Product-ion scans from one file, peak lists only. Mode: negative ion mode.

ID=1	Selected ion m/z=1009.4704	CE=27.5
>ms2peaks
78.9591, 3.5
79.9575, 6.4
96.9602, 100.0

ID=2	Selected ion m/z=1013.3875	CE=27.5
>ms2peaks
136.0167, 45.5
151.0402, 83.3
329.1391, 4.5
342.1106, 3.9
357.1346, 100.0
501.1764, 6.0
543.1871, 8.4
561.1977, 9.4
603.2090, 3.9

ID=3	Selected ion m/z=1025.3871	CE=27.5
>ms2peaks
121.0297, 3.2
136.0168, 53.5
139.0403, 6.9
151.0402, 85.3
342.1115, 4.3
357.1347, 100.0
501.1766, 6.1
543.1880, 8.9
561.1979, 6.6

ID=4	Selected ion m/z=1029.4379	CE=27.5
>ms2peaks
99.9259, 16.8
116.9288, 100.0

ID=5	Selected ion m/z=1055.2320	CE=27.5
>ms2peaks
85.0296, 3.3
113.0246, 4.6
185.0609, 3.3
187.0404, 3.9
227.0352, 16.6
229.0507, 11.9
255.0301, 28.4
257.0458, 7.5
284.0331, 40.5
285.0407, 100.0
461.0732, 18.2
593.1519, 99.3
594.1554, 3.1

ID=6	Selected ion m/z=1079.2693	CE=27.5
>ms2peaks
109.0296, 15.1
145.0296, 4.8
147.0455, 9.5
157.0296, 7.3
159.0455, 11.3
175.0401, 3.1
185.0244, 3.5
227.0352, 10.8
229.0143, 44.9
239.0719, 3.1
249.0557, 6.8
255.0302, 14.2
267.0665, 16.8
269.0813, 4.0
277.0509, 11.5
284.0330, 9.8
285.0408, 9.9
293.0461, 5.0
294.0536, 3.5
295.0615, 21.9
339.0512, 100.0
431.0991, 7.0
603.1724, 12.7
647.1620, 27.5

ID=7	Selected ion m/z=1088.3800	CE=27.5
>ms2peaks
112.9632, 21.4
136.0166, 48.6
151.0401, 100.0
152.0438, 27.4
357.1342, 90.6
358.1389, 55.7
439.3090, 26.1
448.1572, 23.0
765.3848, 24.2
783.7162, 29.6
969.4383, 27.6

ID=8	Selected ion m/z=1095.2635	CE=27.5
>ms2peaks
109.0297, 15.1
145.0296, 5.3
147.0455, 8.6
157.0296, 8.0
159.0454, 12.3
173.0245, 3.2
175.0401, 3.2
185.0245, 3.9
227.0353, 14.8
229.0144, 44.7
239.0716, 3.6
249.0559, 6.7
255.0302, 18.1
267.0665, 18.5
269.0822, 4.6
277.0509, 12.2
284.0330, 15.0
285.0408, 8.2
293.0459, 5.1
295.0614, 24.4
339.0511, 100.0
355.0829, 3.1
447.0935, 14.0
603.1724, 12.4
647.1622, 38.6

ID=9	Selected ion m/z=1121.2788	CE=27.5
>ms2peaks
109.0297, 17.2
145.0296, 5.1
147.0453, 9.2
157.0296, 9.0
159.0453, 13.4
175.0402, 3.9
185.0245, 4.3
227.0352, 13.5
229.0143, 47.2
239.0721, 3.2
249.0557, 5.9
255.0301, 16.2
267.0663, 19.7
269.0822, 4.8
277.0509, 11.6
284.0330, 10.6
285.0406, 8.1
293.0457, 5.1
295.0615, 23.4
339.0511, 100.0
473.1095, 8.3
603.1726, 11.7
647.1622, 28.3

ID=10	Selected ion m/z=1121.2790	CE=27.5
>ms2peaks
109.0296, 15.8
145.0296, 5.4
147.0454, 7.8
157.0297, 8.5
159.0454, 12.6
175.0401, 3.6
185.0245, 3.8
203.0350, 3.2
227.0352, 12.9
229.0143, 42.2
239.0712, 3.2
249.0560, 6.6
255.0300, 16.1
267.0665, 16.5
269.0816, 3.9
277.0509, 10.8
284.0330, 9.9
285.0407, 6.6
293.0460, 5.6
295.0614, 19.6
339.0511, 100.0
355.0832, 3.3
473.1092, 8.1
603.1729, 12.3
647.1620, 26.8

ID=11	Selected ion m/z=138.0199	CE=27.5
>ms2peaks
108.0218, 72.7
109.0250, 3.6
138.0198, 100.0

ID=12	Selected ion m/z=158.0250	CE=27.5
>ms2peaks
116.9287, 6.3
148.0406, 100.0
149.0439, 5.9

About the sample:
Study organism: Clematis chinensis
Instrument: Q Exactive
Data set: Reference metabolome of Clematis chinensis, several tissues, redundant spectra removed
